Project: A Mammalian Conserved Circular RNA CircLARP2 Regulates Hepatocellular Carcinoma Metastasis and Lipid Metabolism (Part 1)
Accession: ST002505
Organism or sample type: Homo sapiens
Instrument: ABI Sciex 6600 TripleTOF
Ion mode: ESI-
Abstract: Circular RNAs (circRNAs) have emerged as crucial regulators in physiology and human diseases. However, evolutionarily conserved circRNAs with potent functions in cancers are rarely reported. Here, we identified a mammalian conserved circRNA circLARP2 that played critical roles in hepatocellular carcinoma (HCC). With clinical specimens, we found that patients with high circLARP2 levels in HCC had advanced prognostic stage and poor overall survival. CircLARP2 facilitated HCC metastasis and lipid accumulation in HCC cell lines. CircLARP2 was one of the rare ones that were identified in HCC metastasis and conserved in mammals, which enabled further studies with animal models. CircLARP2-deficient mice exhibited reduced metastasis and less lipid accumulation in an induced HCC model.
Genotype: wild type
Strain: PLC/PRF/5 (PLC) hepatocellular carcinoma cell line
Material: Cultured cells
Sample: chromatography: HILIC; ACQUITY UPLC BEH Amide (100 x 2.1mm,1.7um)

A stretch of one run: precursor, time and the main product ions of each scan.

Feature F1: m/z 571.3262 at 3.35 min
M/Z,Height
92.932,1000
142.971,1000
193.970,1000
447.263,1000
463.006,1000

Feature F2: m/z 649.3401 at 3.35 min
M/Z,Height
613.356,1000

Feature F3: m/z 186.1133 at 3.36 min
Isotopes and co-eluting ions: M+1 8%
M/Z,Height
42.000,1000

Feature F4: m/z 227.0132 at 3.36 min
M/Z,Height
41.991,124
41.997,371
56.980,1000
57.974,618
68.013,124
83.993,124
92.923,124
92.930,247
94.927,371
95.024,124
101.999,124
113.038,247
126.004,773
140.012,247

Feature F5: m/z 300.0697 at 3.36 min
M/Z,Height
57.034,333
78.958,333
82.031,333
83.010,333
87.973,1000
92.921,333
92.926,667
94.921,333
154.048,667
213.056,333
282.067,333

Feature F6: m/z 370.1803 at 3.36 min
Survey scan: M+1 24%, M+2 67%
M/Z,Height
41.999,500
74.020,250
111.055,250
125.066,250
168.139,500
223.176,250
233.160,250
275.167,250
292.205,1000
293.205,250
324.196,500
336.183,250

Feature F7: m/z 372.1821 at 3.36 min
M/Z,Height
42.000,333
87.054,333
92.929,333
129.062,1000
130.084,667
166.075,333
166.086,333
256.205,333
277.191,333
294.211,667
324.186,333
336.178,333
338.201,333
342.200,1000

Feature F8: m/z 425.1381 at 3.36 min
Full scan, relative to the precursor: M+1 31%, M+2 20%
M/Z,Height
74.022,250
130.091,750
136.042,250
164.068,250
172.101,250
174.049,500
192.026,500
195.975,250
196.125,500
229.118,500
229.133,1000
229.141,250
240.165,250
243.079,250
255.107,750
261.114,250
273.122,500
288.174,500
347.161,500
374.176,250

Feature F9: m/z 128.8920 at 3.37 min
M/Z,Height
128.891,1000

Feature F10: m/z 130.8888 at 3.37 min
M/Z,Height
130.887,1000

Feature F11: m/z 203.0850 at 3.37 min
M/Z,Height
41.004,333
142.919,333
144.875,1000

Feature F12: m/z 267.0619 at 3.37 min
M/Z,Height
74.024,500
92.926,1000
118.032,500
135.033,500
145.038,250
148.855,250
150.857,250
153.102,500
163.051,250
185.090,500
197.084,250

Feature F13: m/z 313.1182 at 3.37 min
M/Z,Height
88.040,1000
102.051,500
146.046,1000
148.076,500
153.102,500
185.092,500
200.112,500
213.101,1000
241.131,500
242.118,500
251.108,500
253.096,500
258.923,500
269.124,500
275.092,500
285.112,500

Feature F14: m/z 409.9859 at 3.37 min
M/Z,Height
87.973,333
89.970,333
125.937,333
130.084,1000
136.042,667
140.978,333
142.974,667
184.045,333
193.976,667
195.975,667
197.973,333
288.167,333
305.960,333
374.140,333
374.167,1000

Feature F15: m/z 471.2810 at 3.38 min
M/Z,Height
130.083,500
195.069,500
243.068,500
374.154,500
441.268,1000
453.262,500

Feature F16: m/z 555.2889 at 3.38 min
M/Z,Height
179.081,153
358.239,153
525.274,153
555.289,1000

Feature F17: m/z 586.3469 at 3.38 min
M/Z,Height
92.929,250
260.778,500
262.781,250
264.775,250
322.735,250
383.474,250
512.286,500
512.302,250
524.301,500
525.286,250
525.306,250
542.297,750
542.320,1000
550.241,250
555.283,750
556.323,250

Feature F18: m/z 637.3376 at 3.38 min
M/Z,Height
94.923,1000
298.738,1000
542.300,1000
542.333,1000
555.289,1000
586.299,1000
586.333,1000
586.346,1000

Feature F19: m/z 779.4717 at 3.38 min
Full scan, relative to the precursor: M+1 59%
M/Z,Height
94.928,56
637.316,112
637.355,112
638.313,56
693.426,56
779.468,1000

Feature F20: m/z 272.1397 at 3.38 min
M/Z,Height
41.997,1000
79.956,333
82.019,333
91.054,667
94.924,667

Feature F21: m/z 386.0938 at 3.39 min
M/Z,Height
41.997,1000
92.921,500
130.086,500
137.068,500
142.974,500
154.096,500
158.058,500
180.098,500
227.140,500
229.126,500
229.135,1000
272.124,1000
272.136,1000

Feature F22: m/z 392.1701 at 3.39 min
M/Z,Height
94.923,1000
144.869,1000
158.058,1000
167.118,1000
193.976,1000
272.143,1000
300.165,1000

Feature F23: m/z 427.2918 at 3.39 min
M/Z,Height
72.943,333
87.970,333
108.921,667
123.948,333
130.087,1000
130.102,667
140.978,333
142.974,667
180.011,333
193.984,667
195.973,667
197.969,333
246.983,333
250.981,667
252.209,333
301.974,667
301.987,333
302.079,333
354.986,333
356.980,333

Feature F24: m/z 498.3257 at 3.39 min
M/Z,Height
70.947,333
72.940,333
87.970,667
89.971,667
92.929,333
123.940,333
125.941,333
140.973,1000
142.971,667
144.967,667
193.978,333
195.969,333
197.971,333
242.190,333
248.984,333
250.985,333
270.210,333
299.976,333
300.977,667
301.987,1000
303.973,333
356.985,333
405.984,333
427.287,333
427.310,333
454.079,333
462.988,333
498.326,1000

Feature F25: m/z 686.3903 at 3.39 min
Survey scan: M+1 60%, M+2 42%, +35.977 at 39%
M/Z,Height
226.110,149
270.800,298
566.297,149
566.353,596
566.383,149
567.320,149
656.367,447
686.387,1000

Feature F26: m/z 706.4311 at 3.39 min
M/Z,Height
322.735,500
410.971,500
419.253,500
566.337,500
566.360,500
669.358,500
686.369,500
686.402,1000
706.440,500

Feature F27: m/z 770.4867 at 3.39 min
M/Z,Height
268.806,134
342.145,268
520.592,134
622.676,134
642.310,134
683.526,134
706.369,134
706.399,134
706.437,134
770.479,1000

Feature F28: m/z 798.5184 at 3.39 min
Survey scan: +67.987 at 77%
M/Z,Height
358.234,116
413.247,116
439.266,231
497.652,116
683.475,116
697.483,116
711.502,116
754.501,116
770.409,116
770.491,579
770.522,231
770.549,116
798.523,1000

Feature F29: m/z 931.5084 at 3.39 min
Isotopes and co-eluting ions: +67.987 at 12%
M/Z,Height
358.237,103
770.491,103
798.464,206
798.511,412
808.453,103
822.440,103
822.468,103
852.452,103
852.497,103
874.264,103
893.454,103
895.472,103
896.506,309
896.544,103
931.518,1000

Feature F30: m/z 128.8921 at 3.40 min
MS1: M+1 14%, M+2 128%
M/Z,Height
128.888,1000

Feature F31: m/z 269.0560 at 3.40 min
M/Z,Height
74.022,271
78.957,135
84.072,135
92.929,542
92.934,135
94.928,1000
143.046,135
153.099,135
185.099,135
189.027,135
233.018,135

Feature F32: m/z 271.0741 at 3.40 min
M/Z,Height
79.955,250
92.923,750
94.924,1000
96.918,250
180.021,250

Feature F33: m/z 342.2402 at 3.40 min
M/Z,Height
74.028,250
88.039,250
92.928,1000
94.923,500
116.068,250
129.104,250
130.086,1000
146.873,250
148.862,250
152.883,250
172.060,250
185.162,500
199.173,250
271.063,250
298.248,500

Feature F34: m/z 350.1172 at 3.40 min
M/Z,Height
42.000,1000
42.999,250
80.957,250
80.967,250
91.057,500
97.038,250
137.067,250
154.096,250
158.058,500
182.102,250
229.126,250
229.148,250
298.243,500

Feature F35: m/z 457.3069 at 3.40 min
M/Z,Height
130.091,250
242.199,250
413.278,1000
413.287,500
427.246,250

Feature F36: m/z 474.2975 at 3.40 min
M/Z,Height
92.928,667
94.920,333
135.044,667
143.048,1000
150.885,333
157.095,333
179.036,1000
208.840,333
210.836,333
268.810,333
474.294,1000

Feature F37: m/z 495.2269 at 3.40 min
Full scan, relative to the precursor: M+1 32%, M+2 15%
M/Z,Height
116.069,257
163.085,92
170.035,92
247.107,74
407.211,74
451.197,1000
452.203,74
477.264,55

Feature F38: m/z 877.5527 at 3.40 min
M/Z,Height
116.074,147
163.087,74
170.026,147
290.124,74
451.209,1000
451.236,74
495.225,147
610.545,74
612.470,74
841.452,74
874.758,74

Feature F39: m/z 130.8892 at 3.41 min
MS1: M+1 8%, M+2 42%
M/Z,Height
130.883,1000

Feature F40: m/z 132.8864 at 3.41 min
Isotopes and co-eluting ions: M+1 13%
M/Z,Height
97.928,1000
130.892,333
132.886,667

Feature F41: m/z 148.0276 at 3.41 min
M/Z,Height
120.042,1000

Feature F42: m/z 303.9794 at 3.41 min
M/Z,Height
87.967,333
89.967,333
135.031,667
136.032,1000
136.042,667
172.064,667
268.067,667

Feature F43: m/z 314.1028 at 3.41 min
M/Z,Height
92.929,270
135.025,135
197.070,135
214.103,135
218.063,270
226.059,135
227.070,1000
253.089,135
258.914,135

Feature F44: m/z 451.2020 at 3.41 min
M/Z,Height
227.068,1000
234.019,333
413.276,667

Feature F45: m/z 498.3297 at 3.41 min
M/Z,Height
70.943,169
87.973,508
89.974,339
123.950,339
130.092,339
140.978,508
142.974,339
144.965,169
176.948,169
193.980,508
195.977,508
197.967,169
212.837,169
242.186,169
246.974,169
248.979,169
250.972,508
301.979,339
302.981,169
303.973,677
353.001,169
354.981,169
355.005,169
355.987,169
356.972,339
409.989,508
462.979,339
498.332,1000

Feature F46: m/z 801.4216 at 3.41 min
M/Z,Height
251.130,102
516.672,204
579.375,102
579.396,102
667.338,204
714.410,307
714.436,102
714.500,204
714.523,102
801.428,1000

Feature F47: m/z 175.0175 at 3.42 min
M/Z,Height
78.959,1000

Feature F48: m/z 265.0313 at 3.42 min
M/Z,Height
42.001,200
74.023,200
96.961,1000
98.004,400
109.040,200
144.869,200
146.866,400
148.863,400

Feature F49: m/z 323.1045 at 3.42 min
M/Z,Height
78.960,1000
96.957,500
99.008,500
144.043,500
146.864,500
265.148,500
287.047,500

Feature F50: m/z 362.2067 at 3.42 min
M/Z,Height
94.918,500
96.922,500
148.018,500
164.071,1000
214.151,1000

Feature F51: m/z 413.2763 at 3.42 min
M/Z,Height
73.041,277
129.097,139
130.089,812
142.969,139
164.082,139
169.100,277
208.130,277
212.089,277
224.947,139
225.152,139
243.173,277
255.087,555
312.270,416
334.179,139
369.280,277
413.273,1000
